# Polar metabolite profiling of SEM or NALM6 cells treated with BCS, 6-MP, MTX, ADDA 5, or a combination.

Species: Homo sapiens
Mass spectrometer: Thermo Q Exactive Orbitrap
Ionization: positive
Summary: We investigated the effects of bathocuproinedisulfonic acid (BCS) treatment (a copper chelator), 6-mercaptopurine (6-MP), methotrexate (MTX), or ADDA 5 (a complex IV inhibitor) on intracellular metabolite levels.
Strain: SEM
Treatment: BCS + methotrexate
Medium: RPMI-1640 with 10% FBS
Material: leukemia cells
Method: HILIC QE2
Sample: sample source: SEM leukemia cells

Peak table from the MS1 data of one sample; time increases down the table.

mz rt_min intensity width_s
120.081 2.21 3.1e5 9
320.069 2.21 2.8e5 10
514.139 2.21 2.2e5 12
155.107 2.21 2.2e5 32
117.091 2.21 2.1e5 18
121.101 2.21 1.8e5 25
128.107 2.21 1.6e5 10
164.107 2.21 1.5e5 12
312.114 2.21 1.3e5 12
193.061 2.23 8.0e5 10
343.295 2.23 6.4e5 13
388.253 2.23 6.1e5 10
236.047 2.23 5.6e5 10
395.995 2.23 3.5e5 9
431.101 2.23 3.2e5 20
297.134 2.23 2.3e5 23
240.232 2.23 1.9e5 7
432.310 2.23 1.8e5 9
287.232 2.23 1.6e5 9
164.143 2.23 1.6e5 18
184.052 2.23 1.4e5 7
193.144 2.26 8.7e5 9
232.108 2.26 4.6e5 16
331.139 2.26 2.6e5 10
282.279 2.26 1.8e5 13
717.589 2.26 1.6e5 10
344.227 2.28 1.0e6 10
248.103 2.28 8.9e5 13
184.170 2.28 7.6e5 10
166.159 2.28 7.2e5 9
327.201 2.28 3.8e5 10
149.132 2.28 2.8e5 20
167.143 2.28 2.7e5 7
306.054 2.28 2.5e5 9
194.154 2.28 2.2e5 6
368.036 2.28 2.1e5 9
274.274 2.28 2.0e5 10
536.097 2.28 1.9e5 10
139.988 2.28 1.3e5 12
400.243 2.31 4.8e5 13
202.086 2.31 3.1e5 7
206.092 2.31 3.0e5 46
159.113 2.31 2.8e5 22
260.185 2.31 2.6e5 12
427.095 2.33 7.3e5 10
172.133 2.33 4.9e5 13
261.134 2.33 4.7e5 9
516.008 2.33 4.7e5 7
308.123 2.33 3.7e5 10
231.124 2.33 3.1e5 12
224.029 2.35 7.9e5 6
260.064 2.35 7.4e5 6
506.086 2.35 5.0e5 16
156.081 2.35 3.9e5 6
277.081 2.35 3.4e5 25
552.092 2.35 3.1e5 9
260.134 2.35 2.4e5 6
170.096 2.35 2.2e5 22
219.057 2.38 1.2e6 7
309.107 2.38 1.1e6 7
269.076 2.38 9.9e5 7
266.113 2.38 9.8e5 7
584.108 2.38 9.4e5 6
216.123 2.38 9.0e5 6
435.150 2.38 8.9e5 10
350.080 2.38 8.7e5 7
164.082 2.38 8.1e5 6
243.099 2.38 7.8e5 6
196.097 2.38 7.8e5 7
367.005 2.38 7.6e5 4
174.149 2.38 6.6e5 7
555.044 2.38 4.8e5 7
179.081 2.38 4.5e5 53
176.082 2.38 3.8e5 12
326.026 2.38 3.8e5 6
393.158 2.38 3.6e5 7
307.092 2.38 3.4e5 21
260.102 2.38 3.3e5 9
170.117 2.38 2.9e5 15
135.117 2.38 2.3e5 29
213.160 2.38 2.0e5 13
280.092 2.40 1.0e6 10
159.055 2.40 9.5e5 7
131.060 2.40 7.6e5 7
423.150 2.40 7.6e5 15
132.044 2.40 6.1e5 6
446.992 2.40 5.9e5 13
369.038 2.40 5.0e5 15
382.124 2.40 4.8e5 6
364.059 2.40 4.8e5 15
196.074 2.40 4.4e5 9
505.112 2.40 4.4e5 10
296.123 2.40 4.1e5 22
236.103 2.40 4.0e5 28
732.585 2.40 3.7e5 23
294.108 2.40 3.7e5 25
191.081 2.40 3.3e5 12
343.039 2.40 3.3e5 16
211.045 2.40 3.2e5 26
258.170 2.40 3.0e5 15
972.731 2.40 1.8e5 15
237.098 2.43 8.6e5 10
283.072 2.43 3.7e5 9
107.060 2.43 3.6e5 19
78.174 2.43 3.6e5 9
776.553 2.43 2.4e5 40
290.113 2.43 2.0e5 15
167.073 2.45 1.0e6 13
119.060 2.45 7.8e5 18
123.092 2.45 4.5e5 15
394.070 2.45 3.7e5 19
108.068 2.45 3.5e5 15
148.087 2.45 3.3e5 26
171.113 2.48 1.2e6 89
208.108 2.48 8.9e5 16
138.079 2.48 8.2e5 13
139.087 2.48 5.8e5 15
311.087 2.48 5.0e5 13
210.069 2.48 4.7e5 10
226.082 2.48 4.6e5 12
199.071 2.48 3.3e5 21
181.097 2.48 3.3e5 35
840.642 2.48 2.5e5 34
799.635 2.48 2.4e5 12
412.129 2.50 1.0e6 12
178.061 2.50 4.3e5 7
261.048 2.50 3.9e5 15
283.030 2.50 3.7e5 34
238.119 2.50 3.1e5 16
249.087 2.52 9.8e5 16
221.092 2.52 7.3e5 16
543.067 2.52 3.1e5 26
179.064 2.52 2.9e5 86
78.174 2.52 2.9e5 21
160.076 2.52 2.9e5 13
192.077 2.52 2.3e5 35
106.052 2.52 1.5e5 12
193.078 2.55 9.5e5 12
221.056 2.55 8.8e5 22
300.071 2.55 7.7e5 13
340.145 2.55 5.7e5 9
267.097 2.55 5.5e5 21
271.055 2.55 5.1e5 13
371.108 2.55 4.7e5 10
208.016 2.55 4.6e5 18
478.091 2.55 4.5e5 40
432.039 2.55 3.1e5 31
435.107 2.55 2.5e5 10
689.557 2.55 2.2e5 13
823.639 2.55 2.0e5 12
184.133 2.55 1.7e5 22
388.057 2.57 1.2e6 31
127.087 2.57 1.1e6 13
181.026 2.57 4.7e5 9
150.068 2.57 4.6e5 19
80.049 2.57 3.0e5 15
333.155 2.57 2.7e5 22
242.085 2.57 2.6e5 25
139.988 2.57 2.6e5 105
771.605 2.57 2.4e5 26
352.113 2.57 2.3e5 41
161.096 2.57 1.8e5 53
378.098 2.60 7.7e5 16
209.092 2.60 2.3e5 49
192.081 2.60 2.0e5 9
708.543 2.60 1.9e5 10
296.050 2.62 2.5e5 27
223.071 2.62 2.2e5 43
358.367 2.62 1.7e5 31
123.040 2.62 1.7e5 12
175.148 2.62 1.6e5 12
431.036 2.65 9.7e5 41
124.087 2.65 8.9e5 10
138.091 2.65 5.1e5 16
189.113 2.65 4.4e5 16
151.050 2.65 3.6e5 24
356.036 2.65 3.2e5 24
389.060 2.65 2.2e5 22
193.002 2.65 2.2e5 101
150.027 2.65 1.9e5 13
208.170 2.65 1.9e5 72
730.572 2.65 1.8e5 35
297.134 2.65 1.7e5 19
306.263 2.65 1.7e5 82
234.185 2.65 1.3e5 9
168.123 2.67 4.3e5 15
425.074 2.67 3.0e5 25
450.096 2.67 2.8e5 54
264.107 2.67 2.6e5 10
100.076 2.67 2.1e5 21
681.481 2.67 1.5e5 13
337.102 2.70 7.2e5 46
322.103 2.70 5.9e5 49
89.060 2.70 4.6e5 19
421.135 2.70 3.1e5 50
373.063 2.70 3.1e5 28
265.081 2.70 1.9e5 13
127.050 2.70 1.7e5 12
385.123 2.72 1.5e5 19
338.134 2.72 1.5e5 10
